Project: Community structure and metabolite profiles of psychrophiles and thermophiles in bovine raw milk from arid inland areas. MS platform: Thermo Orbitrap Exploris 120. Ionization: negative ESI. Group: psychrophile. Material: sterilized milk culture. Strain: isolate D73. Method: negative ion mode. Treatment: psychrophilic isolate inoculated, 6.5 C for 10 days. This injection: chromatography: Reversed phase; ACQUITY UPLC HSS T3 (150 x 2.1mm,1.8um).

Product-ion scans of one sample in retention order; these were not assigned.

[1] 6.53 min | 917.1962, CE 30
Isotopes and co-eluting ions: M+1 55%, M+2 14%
MZ:
116.929 143.950 445.051 465.056 572.107 591.103 611.112 631.113 651.119 652.128 692.132 855.422
Int.:
100.0 23.9 33.3 37.9 33.7 45.3 35.4 38.8 31.7 36.3 32.6 28.1

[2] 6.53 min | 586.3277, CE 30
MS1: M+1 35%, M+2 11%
MZ:
61.988 159.082 252.038 419.052 461.096 541.247
Int.:
100.0 8.1 7.5 59.6 32.7 10.3

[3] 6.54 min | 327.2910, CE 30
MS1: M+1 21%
MZ:
59.014 63.129 88.352 98.223 112.772 246.824 327.293
Int.:
100.0 7.0 5.7 6.0 5.6 6.1 23.1

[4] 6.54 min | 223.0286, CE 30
MZ:
122.986 138.084 223.029
Int.:
2.1 1.8 100.0

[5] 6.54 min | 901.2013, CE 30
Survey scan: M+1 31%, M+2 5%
MZ:
116.929 435.064 455.068 475.076 495.083 515.088 516.092 535.095 555.102 556.106 575.109 595.115 596.123 615.121 635.127 655.131 675.139 695.148
Int.:
27.7 10.7 19.3 34.2 41.1 61.9 10.7 77.1 96.2 12.5 100.0 91.8 12.8 93.8 61.6 50.3 62.0 45.8

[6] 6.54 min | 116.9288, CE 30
MZ:
99.926 116.929
Int.:
2.5 100.0

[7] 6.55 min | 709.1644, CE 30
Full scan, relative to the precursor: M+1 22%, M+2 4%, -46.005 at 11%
MZ:
241.217 242.221 255.233 273.082 274.883 388.967 389.968 403.074 423.083 428.882 443.089 463.095 483.103 523.113 536.656 541.253 543.121 583.299
Int.:
100.0 57.1 38.9 29.2 30.8 67.1 36.1 59.4 60.0 27.5 58.0 66.7 33.2 89.5 28.8 40.3 32.3 54.0

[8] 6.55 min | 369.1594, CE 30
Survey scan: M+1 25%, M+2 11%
MZ:
223.028 323.334 324.336
Int.:
54.5 100.0 31.0

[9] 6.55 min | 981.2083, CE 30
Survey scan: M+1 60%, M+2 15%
MZ:
116.929 255.234 489.053 595.097 596.098 615.104 616.109 635.111 636.113 655.119 656.120 675.119 676.130 696.131 715.136 716.141 735.138 736.141
Int.:
54.2 74.7 53.5 60.1 81.1 73.1 88.0 100.0 91.6 80.3 87.9 73.6 91.5 66.4 46.8 55.3 47.7 54.4

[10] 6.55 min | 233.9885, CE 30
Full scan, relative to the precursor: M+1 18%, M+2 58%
MZ:
233.155 233.958 233.989 234.019 234.158
Int.:
62.6 2.0 100.0 2.2 12.2

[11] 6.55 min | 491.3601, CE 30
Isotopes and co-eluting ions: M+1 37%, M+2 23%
MZ:
53.221 54.818 70.194 80.772 88.132 103.376 130.730 135.346 200.440 232.612 434.266 435.264 436.267
Int.:
4.7 8.3 4.5 4.1 4.9 4.2 4.5 5.1 4.7 4.7 43.4 100.0 9.4

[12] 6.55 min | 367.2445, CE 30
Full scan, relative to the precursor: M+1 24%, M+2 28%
MZ:
73.014 220.796
Int.:
89.0 100.0

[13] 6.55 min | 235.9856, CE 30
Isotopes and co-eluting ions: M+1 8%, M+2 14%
MZ:
68.031 97.100 122.941 187.154 211.056 235.986
Int.:
1.8 2.0 1.8 1.8 1.8 100.0

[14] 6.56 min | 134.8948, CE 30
MZ:
134.868 134.895 134.916 134.922 134.940
Int.:
2.4 100.0 0.6 0.6 0.6

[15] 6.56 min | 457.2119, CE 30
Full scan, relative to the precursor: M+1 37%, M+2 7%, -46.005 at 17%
MZ:
392.237 393.190 394.197 410.248 411.244 430.467
Int.:
55.5 100.0 8.4 39.0 31.6 7.4

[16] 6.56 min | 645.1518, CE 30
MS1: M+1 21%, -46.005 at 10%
MZ:
116.929 152.996 199.171 241.218 255.234 339.064 359.069 379.077 399.083 419.088 439.098 459.100 479.111 511.167 512.170 513.170 587.150 627.521
Int.:
9.8 9.3 55.2 9.4 17.9 11.9 16.6 12.7 33.0 27.6 12.1 13.1 24.0 22.1 64.2 44.4 16.8 100.0

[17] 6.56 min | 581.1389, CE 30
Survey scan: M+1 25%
MZ:
91.920 116.929 363.723 535.136
Int.:
89.5 100.0 81.6 98.9

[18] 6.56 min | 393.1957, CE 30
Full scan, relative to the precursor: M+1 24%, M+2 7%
MZ:
375.186 393.196
Int.:
0.8 100.0

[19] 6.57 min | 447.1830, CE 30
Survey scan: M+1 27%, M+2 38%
MZ:
269.034 270.035 287.045 393.196 394.198 401.134 411.207
Int.:
100.0 9.3 3.9 69.1 9.3 4.0 3.7

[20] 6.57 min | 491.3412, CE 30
MZ:
433.264 434.267
Int.:
100.0 14.5

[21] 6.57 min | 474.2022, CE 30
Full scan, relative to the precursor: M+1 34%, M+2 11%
MZ:
61.988 108.146 139.939 168.033 341.074 342.075 407.414
Int.:
100.0 3.8 3.7 4.2 9.8 8.4 4.2

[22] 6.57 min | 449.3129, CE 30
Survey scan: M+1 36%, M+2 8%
MZ:
55.916 211.756 269.033 271.033 393.194 395.196
Int.:
19.0 20.1 28.8 52.6 100.0 40.9

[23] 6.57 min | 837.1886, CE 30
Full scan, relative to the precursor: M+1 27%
MZ:
116.929 241.012 283.265 411.061 431.068 451.074 471.082 491.089 505.322 511.095 531.102 551.109 571.116 591.121 611.128 631.133 651.141 786.659
Int.:
29.2 26.3 19.2 15.0 26.9 33.9 58.0 63.0 13.7 88.5 100.0 86.1 82.3 53.1 68.9 55.7 17.1 16.9

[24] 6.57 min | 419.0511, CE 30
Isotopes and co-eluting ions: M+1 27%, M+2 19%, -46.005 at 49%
MZ:
56.058 90.040 149.003 270.926 280.825 304.965 401.030 419.049
Int.:
15.3 13.8 14.1 14.6 14.7 26.4 20.6 100.0

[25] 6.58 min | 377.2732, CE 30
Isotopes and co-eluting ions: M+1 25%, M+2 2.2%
MZ:
148.928 206.632 217.049 240.264
Int.:
86.4 91.8 86.7 100.0

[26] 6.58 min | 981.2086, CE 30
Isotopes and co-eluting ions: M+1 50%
MZ:
208.803 255.233 255.910 486.048 575.096 595.099 596.093 615.097 636.118 655.124 656.119 661.316 675.112 736.151
Int.:
49.8 67.5 53.4 57.8 92.3 100.0 56.8 74.9 95.3 80.0 77.6 60.5 77.5 74.5

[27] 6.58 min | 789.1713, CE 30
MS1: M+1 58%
MZ:
99.037 116.929 123.118 152.996 255.233 281.249 283.264 398.868 419.255 431.196 486.084 595.754
Int.:
24.3 100.0 23.2 49.5 29.7 68.7 73.4 22.4 28.1 38.6 26.3 28.5

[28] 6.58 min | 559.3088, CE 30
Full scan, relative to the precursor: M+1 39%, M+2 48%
MZ:
78.639 96.106 102.839 111.775 112.902 362.453 391.236
Int.:
41.1 33.7 35.3 37.6 33.7 36.9 100.0

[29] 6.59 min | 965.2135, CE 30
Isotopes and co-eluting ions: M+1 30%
MZ:
479.067 499.073 519.083 539.088 559.095 579.101 599.108 600.114 619.114 620.119 639.120 640.124 659.126 679.133 699.139 719.145 739.153 759.158
Int.:
15.7 26.0 37.0 48.4 62.3 72.8 92.1 14.9 100.0 14.9 94.3 14.8 83.1 74.3 50.7 47.7 43.6 15.2

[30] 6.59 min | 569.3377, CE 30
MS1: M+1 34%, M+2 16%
MZ:
391.235 392.237 523.333
Int.:
100.0 10.2 4.0

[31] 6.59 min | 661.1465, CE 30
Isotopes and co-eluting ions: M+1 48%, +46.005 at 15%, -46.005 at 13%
MZ:
116.930 148.944 175.040 177.093 241.051 255.233 359.094 511.170 527.581 529.182 587.435
Int.:
10.2 7.7 12.5 18.8 16.4 15.0 40.1 100.0 9.7 25.5 24.1

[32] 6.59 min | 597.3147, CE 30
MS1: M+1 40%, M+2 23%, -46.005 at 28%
MZ:
74.043 139.988 286.045 419.056 419.269 464.275 471.898 507.321 551.307 552.312
Int.:
4.9 5.3 5.3 6.0 14.9 6.7 5.2 6.3 100.0 18.7

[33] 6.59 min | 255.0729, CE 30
MZ:
51.448 52.730 59.070 61.772 63.578 111.524
Int.:
99.2 86.8 100.0 88.9 87.4 88.6

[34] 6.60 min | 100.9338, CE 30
MZ:
59.014 73.029 100.934
Int.:
0.7 1.4 100.0

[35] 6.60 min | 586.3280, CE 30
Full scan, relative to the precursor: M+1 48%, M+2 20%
MZ:
61.988 419.052 461.099 541.257
Int.:
100.0 31.8 11.6 5.7

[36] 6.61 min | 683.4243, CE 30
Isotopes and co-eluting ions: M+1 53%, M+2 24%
MZ:
505.321 506.323
Int.:
100.0 15.7

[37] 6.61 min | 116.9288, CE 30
MZ:
99.926 116.929
Int.:
2.0 100.0

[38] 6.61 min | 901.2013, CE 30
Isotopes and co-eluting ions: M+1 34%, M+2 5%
MZ:
116.929 269.247 452.414 455.064 475.078 495.084 515.083 535.094 555.104 575.111 595.113 615.122 635.128 655.137 675.138 695.145
Int.:
30.0 10.0 10.8 16.2 28.2 44.7 53.0 67.4 78.8 100.0 91.6 86.9 56.6 51.0 38.7 34.2

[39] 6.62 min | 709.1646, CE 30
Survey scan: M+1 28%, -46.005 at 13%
MZ:
174.220 241.219 242.220 274.881 276.880 383.071 388.968 403.076 423.083 443.092 463.096 483.104 523.114 541.253 583.303 621.724 628.470
Int.:
37.4 80.3 33.4 40.7 42.9 54.7 100.0 59.7 63.3 77.6 51.6 43.7 60.2 73.3 93.7 35.5 38.4

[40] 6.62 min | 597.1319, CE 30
MZ:
95.975 100.875 117.115 241.111 359.409 419.262 464.279 465.273 469.209 470.217 551.309 552.307
Int.:
6.5 6.1 7.2 6.5 6.6 7.6 10.8 6.1 7.8 7.6 100.0 8.7

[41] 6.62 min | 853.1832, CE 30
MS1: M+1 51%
MZ:
134.896 356.850 461.065 547.094 556.343 587.117
Int.:
100.0 41.9 38.4 44.2 36.9 38.0

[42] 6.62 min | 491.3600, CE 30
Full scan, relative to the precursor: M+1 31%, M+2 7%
MZ:
433.264 434.266
Int.:
100.0 12.5

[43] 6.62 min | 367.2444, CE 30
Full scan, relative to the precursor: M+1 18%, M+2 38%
MZ:
244.962 288.841 305.024
Int.:
89.1 99.0 100.0

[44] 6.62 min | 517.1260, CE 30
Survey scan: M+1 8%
MZ:
82.906 87.075 93.075 323.066 340.238 383.122 384.123 385.121 470.215 471.349
Int.:
23.3 25.9 21.2 25.6 33.0 39.2 100.0 67.8 52.2 38.8

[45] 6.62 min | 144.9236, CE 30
MZ:
44.042 100.934 129.015
Int.:
5.5 100.0 5.9

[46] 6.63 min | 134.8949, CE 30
MZ:
134.868 134.895 134.916 134.922 134.940
Int.:
2.3 100.0 0.6 0.7 0.6

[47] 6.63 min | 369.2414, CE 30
MZ:
61.090 168.989 220.128 225.774 320.926 323.155 323.332 351.055
Int.:
15.0 25.9 15.3 17.1 16.9 31.0 100.0 16.0

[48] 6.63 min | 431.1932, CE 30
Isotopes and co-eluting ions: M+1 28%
MZ:
100.934 162.916 177.902 178.912 199.201 239.860 299.023 341.075 413.186 431.193
Int.:
6.0 14.5 7.8 29.0 6.5 6.5 7.1 14.3 15.6 100.0

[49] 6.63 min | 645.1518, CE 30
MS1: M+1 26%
MZ:
116.929 255.233 319.056 339.064 359.071 379.075 399.083 419.088 439.097 459.102 466.275 479.106 508.319 511.167 512.171 513.169 626.262 627.523
Int.:
9.4 20.8 7.4 10.9 11.3 19.6 36.3 20.7 11.4 16.9 7.0 23.3 7.7 21.3 76.5 45.8 7.4 100.0

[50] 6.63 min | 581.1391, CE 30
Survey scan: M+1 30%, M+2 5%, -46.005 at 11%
MZ:
106.004 219.819 534.144 535.137
Int.:
67.2 58.5 73.9 100.0

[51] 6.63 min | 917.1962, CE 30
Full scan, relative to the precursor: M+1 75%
MZ:
116.929 123.108 294.224 485.064 611.108 651.131
Int.:
100.0 26.3 27.0 33.1 46.6 36.8

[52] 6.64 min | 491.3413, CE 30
MZ:
433.264 434.266
Int.:
100.0 12.5

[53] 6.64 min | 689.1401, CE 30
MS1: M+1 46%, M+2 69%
MZ:
78.959 110.986 152.996 241.217 253.218 255.234 267.235 388.968 389.969 393.315 503.054 504.057 521.066
Int.:
3.4 5.6 4.1 6.0 12.9 8.5 4.5 100.0 15.1 4.4 32.6 5.2 5.1

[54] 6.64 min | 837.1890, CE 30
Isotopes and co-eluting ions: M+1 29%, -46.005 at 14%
MZ:
116.929 241.012 259.022 283.263 411.063 431.068 451.075 471.081 491.090 511.096 531.103 551.109 571.114 591.121 611.127 631.133 785.652 786.661
Int.:
32.2 38.5 23.8 31.6 18.4 31.0 44.3 52.2 63.1 78.0 99.4 100.0 71.2 50.1 65.2 59.1 20.6 29.4

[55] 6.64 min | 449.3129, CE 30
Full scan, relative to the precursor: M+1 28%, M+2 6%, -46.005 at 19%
MZ:
63.157 147.173 156.592 169.675 269.037 271.032 369.600
Int.:
48.4 49.9 53.2 46.9 54.0 100.0 51.9

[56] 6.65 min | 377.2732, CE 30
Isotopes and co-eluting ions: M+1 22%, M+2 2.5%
MZ:
57.236 58.038 64.353 68.566 76.603 81.088 91.575 176.285 258.191 318.485 340.429
Int.:
94.4 96.3 88.1 85.0 88.3 96.5 81.3 82.2 93.4 100.0 91.1

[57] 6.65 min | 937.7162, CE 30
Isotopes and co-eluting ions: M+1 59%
MZ:
100.934 116.929 144.924 204.783
Int.:
100.0 65.1 43.0 31.5

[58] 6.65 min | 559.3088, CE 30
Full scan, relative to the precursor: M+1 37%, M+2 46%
MZ:
97.945 100.959 128.832 227.190 247.859 391.238
Int.:
36.0 35.7 30.3 33.7 42.7 100.0

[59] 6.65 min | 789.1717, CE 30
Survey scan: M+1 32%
MZ:
95.884 116.929 134.896 152.997 255.233 279.231 281.249 283.266 335.075 419.256 483.077 583.125 622.483
Int.:
22.6 96.2 32.3 50.0 35.4 39.5 72.5 100.0 24.5 25.5 28.4 36.5 23.1

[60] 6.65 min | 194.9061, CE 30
MZ:
66.073 112.849 176.895 194.906
Int.:
5.9 6.7 56.7 100.0

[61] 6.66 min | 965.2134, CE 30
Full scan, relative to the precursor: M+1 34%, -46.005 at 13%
MZ:
479.068 499.076 519.083 539.089 559.095 579.100 599.107 600.110 619.114 620.121 639.121 640.127 659.127 679.133 699.140 719.146 739.154 759.158
Int.:
18.3 18.5 34.0 42.9 56.2 78.0 91.8 14.8 100.0 14.2 93.4 13.2 86.6 66.9 59.3 45.7 46.9 15.9

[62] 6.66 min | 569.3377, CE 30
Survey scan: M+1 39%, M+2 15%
MZ:
391.235 392.237 505.322 523.332
Int.:
100.0 12.9 3.1 4.9

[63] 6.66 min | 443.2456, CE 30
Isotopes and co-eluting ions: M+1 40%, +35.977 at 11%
MZ:
167.035 167.872 182.058 219.067 287.129 321.710 359.154 411.214 427.218 428.221
Int.:
18.4 8.2 21.4 17.1 17.1 7.6 100.0 8.2 59.4 37.8

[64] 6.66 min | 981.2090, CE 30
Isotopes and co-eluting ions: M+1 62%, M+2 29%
MZ:
110.902 255.235 279.232 281.246 529.065 582.667 589.092 609.089 615.099 635.115 649.102 675.127 859.242
Int.:
48.1 69.4 76.5 99.5 56.8 58.3 72.7 64.8 68.5 69.5 64.5 100.0 54.1

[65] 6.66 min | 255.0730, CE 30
MZ:
255.205 255.233
Int.:
2.8 100.0

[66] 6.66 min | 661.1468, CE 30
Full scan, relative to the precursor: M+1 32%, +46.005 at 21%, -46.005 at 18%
MZ:
95.090 116.929 241.218 255.234 269.253 351.309 359.098 450.542 511.169 512.172 529.184 587.436
Int.:
9.4 8.1 21.3 18.9 11.9 8.4 13.0 10.6 100.0 13.6 22.0 13.9

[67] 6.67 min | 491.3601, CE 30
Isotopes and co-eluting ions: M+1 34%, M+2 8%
MZ:
83.008 132.878 427.829 434.268 435.264 436.265
Int.:
4.7 5.1 4.2 36.6 100.0 7.6

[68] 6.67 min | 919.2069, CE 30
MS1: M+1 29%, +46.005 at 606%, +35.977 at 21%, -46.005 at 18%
MZ:
98.019 116.929 205.798 553.108 573.099 593.113 741.610
Int.:
25.7 100.0 26.5 31.9 32.1 41.9 78.9

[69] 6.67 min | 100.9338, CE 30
MZ:
73.030 100.934
Int.:
2.3 100.0

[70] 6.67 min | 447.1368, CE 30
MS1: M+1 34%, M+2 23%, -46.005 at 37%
MZ:
269.035 270.035 393.193 406.225
Int.:
100.0 10.5 4.7 4.6

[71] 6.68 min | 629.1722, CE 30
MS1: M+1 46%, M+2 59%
MZ:
461.099 462.098 575.185 583.299 584.303
Int.:
100.0 15.0 7.5 70.7 8.8

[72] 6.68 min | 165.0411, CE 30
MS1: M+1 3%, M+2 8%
MZ:
74.991 149.010 165.041
Int.:
5.0 100.0 40.8

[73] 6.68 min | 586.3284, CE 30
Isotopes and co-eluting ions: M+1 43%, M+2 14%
MZ:
61.988 78.086 142.903 159.085 419.051 461.098 493.411 533.142 541.253
Int.:
100.0 4.7 4.6 8.6 40.5 21.6 4.4 5.4 7.3

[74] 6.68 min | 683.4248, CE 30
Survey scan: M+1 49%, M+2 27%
MZ:
505.321 506.323
Int.:
100.0 16.1
